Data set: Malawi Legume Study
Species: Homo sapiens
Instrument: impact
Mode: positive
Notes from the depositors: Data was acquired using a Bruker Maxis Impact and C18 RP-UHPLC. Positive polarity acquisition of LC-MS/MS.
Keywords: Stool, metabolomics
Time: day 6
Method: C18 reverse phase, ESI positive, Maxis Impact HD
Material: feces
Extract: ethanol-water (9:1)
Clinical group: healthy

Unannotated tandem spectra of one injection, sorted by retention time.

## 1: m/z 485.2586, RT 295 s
(102.0715,3)|(162.1103,100)|(163.1109,13)|(166.0827,2)|(166.9971,3)|(184.0684,2)|(299.2523,4)|(301.1478,3)|(316.1216,3)|(339.1877,2)|(342.1840,3)|(372.0916,2)|(385.3300,3)|(408.9184,4)|(425.1591,3)|(426.1803,12)|(427.1893,6)|(438.2722,2)|(471.9958,2)|(483.1712,3)|(483.2289,3)|(485.2578,31)

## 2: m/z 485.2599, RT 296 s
(80.0506,2)|(139.0513,2)|(162.1101,100)|(163.1102,9)|(164.1141,3)|(174.0220,2)|(179.1433,3)|(180.0444,2)|(195.0248,2)|(213.1654,2)|(290.1564,2)|(293.1970,2)|(317.1678,3)|(376.9771,2)|(410.1450,2)|(410.2119,2)|(426.1898,11)|(427.1889,4)|(430.6757,2)|(482.2167,4)|(483.2332,4)|(485.2596,37)

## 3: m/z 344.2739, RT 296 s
(77.0014,6)|(85.0268,28)|(95.0840,9)|(148.9164,8)|(151.0095,8)|(155.1007,6)|(163.0687,13)|(163.1113,9)|(192.9998,7)|(202.1588,9)|(215.0491,7)|(227.1033,9)|(228.9977,9)|(241.0671,8)|(250.9729,7)|(298.0191,7)|(311.0364,9)|(320.1174,8)|(322.0280,11)|(332.0836,6)|(342.2645,12)|(344.2732,100)

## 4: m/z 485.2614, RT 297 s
(162.1103,100)|(163.1121,10)|(164.1130,3)|(166.0910,2)|(197.0287,2)|(208.0954,2)|(218.0836,2)|(231.0713,2)|(243.1332,2)|(245.0309,2)|(266.9254,2)|(271.9070,2)|(299.2510,2)|(324.1589,7)|(426.1913,12)|(427.1878,2)|(428.6723,2)|(441.2639,2)|(464.2319,2)|(482.7285,2)|(483.2386,2)|(485.2635,41)

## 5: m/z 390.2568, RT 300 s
(81.0678,4)|(85.0270,27)|(102.0527,4)|(117.0656,7)|(137.0617,4)|(144.0880,4)|(170.0978,4)|(191.1912,3)|(192.1772,3)|(209.1927,4)|(247.1685,4)|(250.9380,3)|(265.1443,6)|(316.1057,3)|(330.6599,4)|(331.1937,7)|(353.2018,3)|(353.2694,5)|(355.2487,5)|(382.1547,3)|(388.2975,16)|(390.2561,100)

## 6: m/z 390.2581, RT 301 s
(85.0266,70)|(131.0828,19)|(143.0899,8)|(159.1151,15)|(163.0783,7)|(167.1011,6)|(227.1365,6)|(232.9299,10)|(289.0820,6)|(293.9012,6)|(317.1148,7)|(318.0592,7)|(318.2215,7)|(331.0446,6)|(331.1874,9)|(335.2327,8)|(338.2418,6)|(341.1398,6)|(346.2320,7)|(355.2526,8)|(388.2964,38)|(390.2594,100)

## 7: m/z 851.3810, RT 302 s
(86.0958,6)|(162.1097,6)|(177.1063,5)|(191.0166,5)|(218.8844,5)|(358.1684,7)|(369.8317,7)|(437.1429,8)|(437.1877,100)|(438.1920,19)|(439.2010,11)|(496.1821,5)|(555.5603,5)|(629.1430,8)|(660.1418,9)|(666.9705,7)|(704.0247,6)|(749.2375,6)|(790.3691,7)|(801.1965,5)|(823.7281,6)|(848.2925,6)

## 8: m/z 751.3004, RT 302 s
(129.0549,13)|(188.0952,10)|(194.0265,12)|(242.1431,13)|(302.1625,8)|(303.1598,13)|(362.0479,8)|(404.1943,8)|(437.1249,9)|(437.1878,100)|(438.1870,26)|(439.1916,11)|(535.7200,9)|(546.6226,9)|(570.7098,8)|(629.6486,9)|(641.7728,8)|(660.9826,9)|(669.0182,10)|(676.8992,8)|(706.9504,8)|(743.8039,9)

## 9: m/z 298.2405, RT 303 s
(79.0535,6)|(83.0474,6)|(83.0829,14)|(84.0720,7)|(85.0610,8)|(98.1030,7)|(99.0513,8)|(107.0866,8)|(120.0789,6)|(129.0801,10)|(149.0569,6)|(201.1433,6)|(225.1379,8)|(237.1050,6)|(242.9769,8)|(251.1110,6)|(262.2480,10)|(279.2275,8)|(280.2586,100)|(281.2676,17)|(282.2610,7)|(296.2516,7)

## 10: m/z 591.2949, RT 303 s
(89.0565,5)|(166.0859,5)|(180.1036,24)|(211.1208,6)|(265.1491,4)|(271.1634,4)|(302.1518,4)|(303.1335,5)|(303.1675,34)|(304.1752,7)|(343.1585,100)|(344.1655,19)|(345.1693,4)|(346.1856,4)|(367.0049,4)|(465.2193,6)|(466.2133,4)|(467.2410,7)|(468.2457,6)|(479.7518,4)|(552.1956,4)|(589.2835,10)

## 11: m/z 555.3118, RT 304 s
(81.0336,48)|(123.1157,48)|(130.0486,48)|(144.1027,94)|(147.0816,64)|(221.1293,94)|(227.1058,48)|(259.9778,48)|(267.1514,51)|(272.0079,59)|(325.9264,55)|(333.2029,59)|(335.2208,48)|(379.2804,48)|(456.2619,61)|(468.1014,51)|(505.6915,56)|(534.3092,53)|(537.3633,59)|(552.2132,61)|(552.3321,50)|(553.2751,100)

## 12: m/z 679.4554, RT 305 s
(118.0871,11)|(129.0351,10)|(129.0986,9)|(159.0893,10)|(179.0023,10)|(229.1549,10)|(267.0636,11)|(323.0705,9)|(384.8565,9)|(394.1997,9)|(400.0674,13)|(441.0215,9)|(492.2143,10)|(577.2776,11)|(598.2394,9)|(607.4286,10)|(616.7431,14)|(620.3134,9)|(624.1179,14)|(644.6863,11)|(677.3406,21)|(679.4490,100)

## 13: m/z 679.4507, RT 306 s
(133.0855,4)|(144.0081,3)|(162.0435,3)|(162.1097,6)|(176.1396,5)|(237.1339,4)|(238.9278,3)|(262.9095,3)|(300.3375,4)|(306.8412,3)|(324.0890,3)|(344.1235,3)|(406.0222,3)|(450.1500,4)|(453.1929,3)|(542.1082,4)|(555.3264,4)|(639.5694,5)|(677.0153,5)|(677.0539,5)|(677.3250,6)|(679.4506,100)

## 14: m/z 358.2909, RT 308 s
(85.0265,45)|(122.0441,9)|(133.1007,8)|(145.0995,9)|(148.0001,6)|(149.0110,6)|(171.0692,7)|(197.1875,8)|(199.1555,7)|(207.0282,8)|(227.9317,9)|(239.0426,10)|(243.1710,6)|(257.0214,7)|(277.0751,8)|(299.2116,12)|(303.0313,8)|(314.9742,9)|(320.1762,7)|(345.0661,6)|(356.2506,6)|(358.2901,100)

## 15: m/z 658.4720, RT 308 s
(89.0586,10)|(117.0885,100)|(118.0920,17)|(162.1098,10)|(175.1297,83)|(199.1218,10)|(199.1430,10)|(233.1765,31)|(236.1773,10)|(288.1762,10)|(291.2178,27)|(292.2163,23)|(310.2368,12)|(349.2580,11)|(398.0691,11)|(472.2813,10)|(475.2964,10)|(505.6620,12)|(555.2784,10)|(595.2790,10)|(631.2900,15)|(632.3119,10)

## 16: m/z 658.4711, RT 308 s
(80.0532,16)|(89.0539,16)|(99.0780,14)|(115.0738,23)|(117.0890,100)|(118.0940,11)|(119.0943,12)|(135.1226,11)|(175.1317,74)|(209.1213,16)|(233.1716,58)|(291.2121,27)|(292.2159,15)|(349.2545,16)|(407.2984,17)|(426.3078,11)|(500.2783,12)|(599.4064,11)|(631.2424,11)|(631.2990,16)|(636.3095,13)|(655.3813,13)

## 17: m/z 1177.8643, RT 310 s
(175.1469,2)|(189.1603,1)|(195.1367,1)|(201.1613,2)|(215.1785,2)|(229.1916,2)|(243.2103,1)|(247.1673,2)|(257.2245,1)|(275.1961,2)|(321.2539,2)|(339.2623,4)|(357.2750,100)|(358.2776,30)|(359.2806,4)|(375.2854,11)|(376.2863,2)|(393.2924,2)|(749.5660,2)|(785.5817,28)|(786.5817,13)|(787.5812,3)

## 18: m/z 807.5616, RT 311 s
(175.1454,2)|(247.1659,2)|(357.2749,51)|(358.2794,7)|(359.2848,2)|(413.2321,5)|(415.1967,2)|(415.2760,100)|(416.2795,23)|(417.2858,5)|(431.2403,9)|(433.2867,32)|(434.2883,9)|(449.2486,25)|(450.2512,7)|(467.2609,4)|(590.8961,2)|(778.0388,2)|(787.5118,4)|(788.5074,2)|(805.5135,5)|(807.5648,6)

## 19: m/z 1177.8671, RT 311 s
(167.1032,2)|(175.1441,2)|(181.1209,2)|(207.1340,3)|(215.1746,2)|(229.1896,3)|(247.1696,2)|(280.2276,2)|(321.2573,2)|(322.2657,2)|(339.2646,4)|(340.2680,2)|(357.2734,100)|(358.2798,23)|(359.2786,3)|(375.2837,13)|(376.2874,5)|(393.2953,6)|(767.5767,4)|(785.5802,39)|(786.5869,25)|(787.5923,11)

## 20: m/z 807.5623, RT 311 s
(190.1645,2)|(193.1205,3)|(195.1419,2)|(355.2538,3)|(357.2755,17)|(358.2758,3)|(410.1886,3)|(415.2756,100)|(415.9290,2)|(416.2799,31)|(417.2778,6)|(431.2323,5)|(432.2481,4)|(433.2875,35)|(434.2899,15)|(435.2833,3)|(449.2472,9)|(450.2620,3)|(545.0049,3)|(555.2054,3)|(796.9053,3)|(807.5577,5)

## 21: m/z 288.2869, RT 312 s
(83.0835,5)|(121.1090,8)|(124.1203,5)|(126.0856,5)|(132.0015,7)|(137.1275,7)|(206.0614,7)|(209.1366,6)|(219.2155,5)|(240.2689,19)|(241.2702,12)|(242.2442,5)|(252.2668,8)|(253.2630,5)|(268.2544,5)|(270.2781,100)|(271.1214,5)|(271.2787,17)|(272.1664,4)|(285.1553,5)|(286.2936,5)|(288.2866,80)

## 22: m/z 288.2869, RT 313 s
(81.0675,11)|(95.0842,9)|(111.1201,7)|(151.0751,6)|(151.1431,5)|(155.0894,10)|(166.0233,11)|(218.0228,5)|(223.0873,6)|(240.2629,20)|(240.9269,8)|(250.0751,12)|(252.2666,12)|(258.3117,5)|(261.0962,5)|(261.9538,6)|(264.2868,6)|(270.2455,9)|(270.2783,100)|(271.2804,6)|(272.2872,6)|(288.2862,93)

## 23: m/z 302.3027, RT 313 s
(95.0789,6)|(99.9868,7)|(128.1047,8)|(142.0647,5)|(151.0723,6)|(168.9953,6)|(180.1019,13)|(196.8995,7)|(245.0719,7)|(256.9683,5)|(259.1557,9)|(260.0121,8)|(262.0467,8)|(280.8929,9)|(281.1088,7)|(282.1428,11)|(284.3046,8)|(285.2997,6)|(286.2316,7)|(287.2038,7)|(300.2853,13)|(302.3050,100)

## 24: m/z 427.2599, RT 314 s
(80.0532,8)|(85.0276,6)|(97.1009,5)|(129.0892,5)|(155.0090,5)|(175.1310,7)|(185.0793,7)|(211.2031,6)|(215.0153,6)|(217.0629,5)|(237.1072,6)|(247.1683,5)|(262.2454,5)|(285.2397,100)|(286.2473,28)|(289.9907,5)|(344.1682,6)|(365.2062,11)|(373.1529,6)|(388.1542,8)|(408.2180,9)|(408.2490,19)

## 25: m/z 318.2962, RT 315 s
(107.9659,10)|(111.0759,9)|(130.0679,8)|(159.1088,7)|(164.0984,12)|(186.0714,7)|(188.9109,6)|(210.0349,10)|(216.0515,7)|(228.0807,6)|(254.2849,15)|(256.2666,7)|(273.1298,9)|(278.9049,8)|(281.1318,6)|(282.2415,8)|(282.2749,25)|(283.2765,7)|(300.2888,31)|(303.1769,7)|(315.1367,8)|(318.2946,100)

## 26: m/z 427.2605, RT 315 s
(166.0801,4)|(189.1662,5)|(191.1831,4)|(216.0594,8)|(221.0577,4)|(224.9465,4)|(254.2474,11)|(285.2403,100)|(286.2435,12)|(309.1447,9)|(322.1165,5)|(331.2188,9)|(339.1155,5)|(365.2039,14)|(366.2118,5)|(379.2074,5)|(408.2480,28)|(410.1650,4)|(413.1130,5)|(416.6953,5)|(425.3022,4)|(427.2643,18)

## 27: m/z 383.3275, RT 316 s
(94.0257,6)|(105.0690,6)|(119.0813,12)|(121.1014,11)|(127.1085,8)|(133.0980,6)|(135.1179,13)|(149.1299,15)|(163.1441,9)|(172.1220,11)|(187.1464,14)|(215.1703,7)|(217.1907,13)|(241.1914,12)|(243.2044,7)|(355.3486,6)|(357.2146,7)|(360.6664,6)|(365.2914,7)|(365.3187,13)|(381.2393,11)|(383.3239,100)

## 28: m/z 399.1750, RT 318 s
(83.0815,8)|(115.9556,10)|(122.0224,7)|(158.0654,6)|(170.0422,7)|(189.1495,8)|(189.1735,8)|(196.0506,7)|(197.0023,8)|(317.1537,7)|(341.2329,7)|(351.1454,8)|(357.1611,7)|(368.1339,13)|(379.2213,7)|(381.2924,7)|(383.2420,10)|(383.3254,41)|(384.0397,9)|(384.3338,8)|(397.2939,10)|(399.1754,100)

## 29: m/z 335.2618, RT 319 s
(129.0707,11)|(136.0062,9)|(150.0599,15)|(151.0747,25)|(161.0955,14)|(171.1443,12)|(180.1013,11)|(181.1026,8)|(206.9494,8)|(218.1456,9)|(255.1506,10)|(257.0137,9)|(259.2117,11)|(297.0813,10)|(299.9143,15)|(303.1739,10)|(307.1190,11)|(316.1431,9)|(328.9079,9)|(331.2083,9)|(333.1409,11)|(335.2627,100)

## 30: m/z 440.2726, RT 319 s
(131.0881,4)|(135.1154,5)|(159.1210,4)|(188.8590,4)|(268.2627,4)|(290.1270,3)|(299.1512,4)|(299.2213,8)|(299.2539,100)|(300.2578,13)|(301.9810,5)|(343.1562,4)|(350.1044,4)|(383.3331,6)|(384.3279,4)|(385.3126,4)|(401.1722,4)|(410.4609,4)|(418.1180,4)|(437.3019,5)|(438.3156,26)|(440.2717,4)

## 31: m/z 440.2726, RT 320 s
(81.0679,5)|(85.0273,9)|(127.0684,4)|(137.1291,6)|(163.1495,9)|(187.1550,4)|(215.1914,6)|(217.1875,8)|(269.2249,5)|(299.2561,100)|(300.2584,21)|(321.0693,4)|(367.6620,5)|(381.1355,5)|(405.3460,4)|(411.0273,5)|(421.2874,5)|(423.3596,8)|(425.3413,6)|(437.1909,11)|(438.3165,42)|(440.2771,10)

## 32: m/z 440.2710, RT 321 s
(123.1169,5)|(144.1004,3)|(147.1156,4)|(192.1836,3)|(195.1184,4)|(247.1980,4)|(268.2579,3)|(271.2398,3)|(299.2544,100)|(300.2264,3)|(300.2592,14)|(301.2597,5)|(316.8955,3)|(335.1476,3)|(380.9702,4)|(422.2659,5)|(423.3533,4)|(426.2685,4)|(437.1855,3)|(438.1902,9)|(438.3178,20)|(440.2704,4)

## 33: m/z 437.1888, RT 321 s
(85.0259,17)|(107.0867,11)|(109.1034,9)|(111.1136,9)|(189.1612,9)|(193.1937,10)|(197.0617,8)|(213.0675,11)|(223.9152,8)|(251.1331,13)|(299.2546,82)|(303.1153,10)|(316.9394,11)|(318.9415,9)|(321.2039,10)|(327.9927,9)|(368.1057,11)|(399.3119,17)|(400.3557,10)|(416.3389,8)|(417.2589,8)|(437.1897,100)

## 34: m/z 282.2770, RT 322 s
(76.0384,7)|(81.0324,8)|(81.0720,7)|(85.0980,5)|(86.9880,7)|(91.0542,11)|(116.9720,6)|(118.0702,5)|(118.9167,6)|(136.9264,6)|(139.1381,6)|(149.1299,6)|(163.0645,8)|(172.9528,8)|(179.0950,5)|(185.1510,5)|(192.8860,5)|(252.2650,5)|(253.2487,6)|(264.2707,13)|(277.0641,6)|(282.2754,100)

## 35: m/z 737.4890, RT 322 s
(133.0889,4)|(181.9485,4)|(184.0700,10)|(207.1054,4)|(216.0931,5)|(228.1479,4)|(263.1419,4)|(284.0728,5)|(306.2363,4)|(384.0025,4)|(421.0791,4)|(487.3467,5)|(502.1373,5)|(536.8996,6)|(601.1477,4)|(641.9985,4)|(661.4993,4)|(703.0394,5)|(711.1115,5)|(730.8675,5)|(734.4187,5)|(737.4906,100)

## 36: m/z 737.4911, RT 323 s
(117.0862,3)|(117.9964,2)|(176.1443,4)|(215.9848,2)|(327.0544,2)|(338.8532,4)|(339.1822,3)|(344.7845,2)|(377.1102,3)|(437.1861,4)|(458.3276,4)|(490.2674,2)|(501.9890,2)|(525.2024,3)|(552.9989,2)|(563.3625,2)|(615.0597,2)|(647.9984,2)|(676.1371,2)|(697.6968,3)|(711.0690,3)|(737.4948,100)

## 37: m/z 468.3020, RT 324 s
(86.0946,9)|(104.1046,28)|(147.0212,8)|(151.0806,11)|(168.0338,16)|(181.1021,8)|(184.0737,41)|(189.1682,16)|(239.0230,8)|(253.1898,9)|(254.1254,8)|(279.0075,8)|(286.2408,8)|(287.1418,10)|(329.2479,8)|(330.0863,9)|(344.1699,9)|(350.9245,8)|(425.2496,10)|(450.2956,11)|(465.2848,8)|(468.3041,100)

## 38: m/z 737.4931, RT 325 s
(136.0749,1)|(190.1157,2)|(199.1345,2)|(218.1450,1)|(224.9522,2)|(234.1675,1)|(276.1511,1)|(299.1358,1)|(301.2907,1)|(425.3158,1)|(440.2094,1)|(448.9864,1)|(504.5616,2)|(512.1273,1)|(578.2020,1)|(586.2008,1)|(668.7803,1)|(687.2318,1)|(696.4871,1)|(704.0090,2)|(734.5836,2)|(737.4946,100)

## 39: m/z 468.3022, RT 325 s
(85.0257,9)|(86.0915,5)|(89.0614,7)|(104.1053,30)|(111.0247,7)|(157.0834,7)|(158.9950,6)|(184.0717,100)|(209.1004,7)|(226.1459,5)|(331.1654,6)|(337.0007,8)|(381.0409,6)|(389.2362,6)|(397.1778,5)|(398.8182,7)|(429.1241,6)|(435.1325,10)|(450.2914,11)|(465.2481,7)|(465.3369,7)|(468.3000,71)

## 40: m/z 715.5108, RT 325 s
(115.0718,17)|(117.0897,100)|(124.0816,11)|(135.1017,12)|(147.0934,13)|(154.9760,15)|(175.1312,86)|(190.9557,13)|(221.1393,11)|(233.1709,27)|(234.1749,13)|(241.1312,12)|(309.2300,12)|(349.2489,12)|(407.3033,11)|(465.3400,16)|(523.7477,16)|(554.7062,13)|(595.5203,11)|(618.1766,13)|(627.4025,11)|(668.7334,11)

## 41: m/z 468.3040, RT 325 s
(101.0052,9)|(104.1031,40)|(156.0923,7)|(159.1203,9)|(171.0788,11)|(175.0165,10)|(184.0706,72)|(197.9578,11)|(285.2401,11)|(287.9956,7)|(310.3102,10)|(312.3181,7)|(315.0401,8)|(339.2161,8)|(350.8562,10)|(385.8429,8)|(402.3710,9)|(411.3275,8)|(437.1692,13)|(445.8397,9)|(451.5474,9)|(468.3053,100)

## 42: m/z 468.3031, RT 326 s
(86.0801,6)|(104.1061,29)|(115.0884,8)|(124.9933,6)|(134.9666,6)|(151.0717,7)|(162.1117,8)|(173.0297,8)|(184.0465,7)|(184.0714,94)|(197.0440,6)|(247.9739,8)|(257.0980,8)|(273.0101,7)|(306.2458,6)|(367.3459,7)|(368.3435,6)|(416.2477,8)|(434.9930,7)|(452.6714,6)|(466.3137,10)|(468.3058,100)

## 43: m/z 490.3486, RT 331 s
(85.0232,12)|(99.1159,9)|(106.0740,8)|(115.0522,10)|(119.0825,15)|(141.0697,8)|(145.0553,12)|(145.1024,9)|(162.1130,14)|(165.0876,11)|(204.1241,10)|(220.9093,10)|(276.9991,12)|(316.6864,9)|(349.9974,11)|(417.3467,9)|(419.1655,19)|(442.0483,9)|(442.1900,20)|(488.2849,13)|(488.3343,12)|(490.3502,100)

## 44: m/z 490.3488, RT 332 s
(81.0690,6)|(85.0266,10)|(95.0838,7)|(119.0774,6)|(144.0985,14)|(146.0812,6)|(149.1293,6)|(211.0120,6)|(211.1268,7)|(334.2638,6)|(370.2889,6)|(370.8308,8)|(383.1389,6)|(389.0156,6)|(419.1561,9)|(422.1694,6)|(425.4149,7)|(429.2001,8)|(437.1700,10)|(440.2759,8)|(487.2845,6)|(490.3457,100)

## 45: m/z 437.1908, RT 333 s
(84.0791,4)|(95.0862,6)|(109.0953,7)|(114.9175,4)|(127.1100,5)|(144.1035,4)|(151.1076,4)|(198.0493,4)|(216.0634,5)|(268.2565,4)|(299.2046,8)|(299.2564,100)|(300.2618,11)|(308.2864,4)|(328.9346,4)|(358.4379,6)|(379.2230,12)|(388.8831,5)|(422.2676,16)|(423.2542,10)|(426.2230,4)|(437.1889,30)

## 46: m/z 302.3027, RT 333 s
(83.0836,3)|(86.0929,1)|(95.0723,1)|(95.0845,3)|(109.0986,3)|(121.1001,3)|(137.1307,1)|(211.2041,4)|(240.2659,3)|(252.2654,16)|(253.2670,2)|(254.2829,9)|(264.2664,6)|(265.2740,2)|(266.2624,2)|(266.2793,2)|(282.2764,100)|(283.2806,42)|(284.2903,34)|(285.3004,9)|(300.2876,3)|(302.3030,46)

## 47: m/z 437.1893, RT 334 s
(109.1026,3)|(124.0729,3)|(154.9341,4)|(207.2117,5)|(216.0675,10)|(225.2201,9)|(263.1664,4)|(268.2610,11)|(269.2676,5)|(288.8209,4)|(295.0307,3)|(299.2545,100)|(300.2528,3)|(308.9120,4)|(331.2145,3)|(347.6542,3)|(347.8829,4)|(379.2166,4)|(391.3515,3)|(416.3558,3)|(422.2588,15)|(435.1658,3)

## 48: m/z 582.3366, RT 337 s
(93.0662,6)|(128.0452,13)|(132.1053,5)|(145.0988,5)|(146.0360,6)|(146.0590,100)|(146.0961,5)|(147.0624,9)|(164.9177,8)|(190.0502,32)|(207.9922,5)|(208.0592,82)|(209.0645,10)|(221.1380,5)|(233.1539,6)|(253.2138,5)|(254.9043,6)|(283.1758,5)|(324.2910,5)|(357.2728,18)|(525.2059,5)|(551.5903,5)

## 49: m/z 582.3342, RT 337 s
(146.0592,100)|(147.0616,18)|(148.0674,6)|(149.8471,4)|(154.9340,4)|(164.9181,5)|(190.0478,53)|(191.0529,13)|(195.1379,7)|(205.0780,4)|(205.1217,4)|(208.0594,82)|(209.0630,5)|(273.2638,4)|(357.2758,12)|(358.2733,9)|(363.2422,4)|(429.0581,3)|(449.5422,4)|(451.2213,4)|(466.2716,4)|(500.9073,5)

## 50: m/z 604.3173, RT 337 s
(95.0839,7)|(155.0167,7)|(177.1091,5)|(190.9510,9)|(195.9610,7)|(206.0832,8)|(227.0380,7)|(230.0405,100)|(283.0565,6)|(342.3099,10)|(428.1226,6)|(509.2671,9)|(524.2371,7)|(529.8843,7)|(539.2595,23)|(540.2396,6)|(557.2782,17)|(558.2917,13)|(582.2971,6)|(585.3157,6)|(602.3602,11)|(604.3243,65)

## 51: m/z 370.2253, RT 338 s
(83.0858,24)|(85.0260,100)|(86.0315,21)|(116.0693,33)|(139.0719,21)|(185.0097,21)|(210.7535,20)|(232.9908,20)|(275.2780,20)|(306.1751,23)|(311.1903,27)|(312.2032,20)|(324.1871,23)|(327.1627,41)|(329.1627,19)|(329.2016,49)|(330.1955,26)|(336.2899,42)|(340.1023,19)|(348.9953,37)|(368.1817,55)|(368.6951,35)

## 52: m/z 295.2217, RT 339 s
(85.0271,6)|(94.0439,4)|(97.0654,4)|(109.0614,3)|(112.0368,3)|(133.1031,6)|(143.1103,4)|(149.1343,4)|(157.0892,3)|(157.1219,4)|(171.1728,4)|(201.1560,4)|(214.1894,6)|(219.2122,4)|(237.2197,10)|(247.1477,4)|(255.2313,19)|(256.1215,4)|(261.2182,4)|(285.1551,4)|(288.9623,3)|(295.2232,100)

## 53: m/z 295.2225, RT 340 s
(83.0855,7)|(85.0281,15)|(97.9915,6)|(104.9970,6)|(111.0807,7)|(115.0509,7)|(125.0805,11)|(126.0990,8)|(129.0788,7)|(141.1635,6)|(145.1069,9)|(161.1272,7)|(173.1292,7)|(188.9203,9)|(195.1349,8)|(229.1640,7)|(235.0704,8)|(237.2167,12)|(255.2274,12)|(271.0920,6)|(274.8245,7)|(295.2204,100)

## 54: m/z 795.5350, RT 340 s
(142.9326,3)|(155.8920,2)|(161.9571,2)|(232.9897,2)|(281.1738,3)|(333.9030,2)|(347.2045,3)|(358.0583,2)|(365.1294,2)|(450.7892,2)|(467.0981,2)|(512.1868,2)|(527.2730,3)|(554.2319,2)|(572.6075,2)|(577.8708,2)|(580.7656,2)|(652.3544,2)|(673.5353,2)|(731.2029,2)|(767.4771,2)|(795.5341,100)

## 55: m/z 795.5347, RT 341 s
(117.0898,1)|(175.1319,1)|(271.1646,2)|(301.9300,1)|(385.3322,2)|(427.1826,2)|(429.7890,2)|(485.1725,2)|(485.7625,2)|(493.0519,1)|(514.7551,2)|(527.2740,2)|(538.5081,2)|(597.2455,2)|(680.3583,2)|(689.4490,1)|(727.6974,1)|(728.0051,2)|(735.2140,2)|(763.3953,2)|(793.2128,2)|(795.5364,100)

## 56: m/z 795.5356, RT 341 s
(104.1063,2)|(235.1131,2)|(247.9558,2)|(248.9765,2)|(303.1666,2)|(419.2121,2)|(532.7883,2)|(565.0234,2)|(624.8896,2)|(644.1336,2)|(698.1166,2)|(716.0170,2)|(719.1348,2)|(732.4002,2)|(733.1752,2)|(737.9408,2)|(752.2741,2)|(773.2451,2)|(792.4752,2)|(793.1322,2)|(793.9588,2)|(795.5356,100)

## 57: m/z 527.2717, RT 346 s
(133.0843,7)|(142.0269,9)|(142.9377,100)|(157.0170,9)|(160.9512,6)|(165.0954,8)|(183.9631,7)|(190.0097,7)|(195.0893,9)|(237.0102,8)|(339.2958,11)|(341.2984,36)|(353.3002,9)|(367.3281,7)|(421.2743,8)|(445.7650,7)|(449.5240,7)|(463.1461,8)|(498.0423,7)|(508.2974,9)|(516.6102,8)|(525.3590,8)

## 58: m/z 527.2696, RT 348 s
(133.0845,6)|(142.0254,15)|(142.9379,100)|(184.0700,8)|(195.0807,7)|(213.1240,6)|(287.3109,7)|(290.1137,7)|(307.0867,6)|(341.3006,22)|(342.2974,7)|(362.2002,8)|(379.0556,8)|(399.7357,12)|(465.0216,12)|(470.9829,8)|(471.8580,7)|(485.0142,7)|(485.5110,8)|(525.0095,6)|(525.2147,6)|(527.2685,29)

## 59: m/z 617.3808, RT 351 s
(177.1068,26)|(183.9567,29)|(230.9108,29)|(245.9339,98)|(246.9209,52)|(248.9183,25)|(267.9398,47)|(287.9452,31)|(288.9317,32)|(289.9421,50)|(311.9467,53)|(329.9530,46)|(349.9671,45)|(371.9651,25)|(391.9710,27)|(393.9664,28)|(413.9765,46)|(475.9890,64)|(477.9850,41)|(539.9988,100)|(558.0122,39)|(617.3766,96)

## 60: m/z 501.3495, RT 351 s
(88.0364,9)|(107.0873,9)|(129.0651,8)|(129.0979,8)|(132.0437,12)|(144.1037,10)|(159.0076,10)|(165.1738,13)|(202.0192,11)|(286.0989,14)|(303.0795,11)|(327.2779,10)|(330.2484,12)|(342.3775,8)|(390.8748,14)|(405.0268,9)|(426.5219,14)|(427.2067,12)|(458.1730,11)|(498.2579,24)|(499.3731,8)|(501.3513,100)
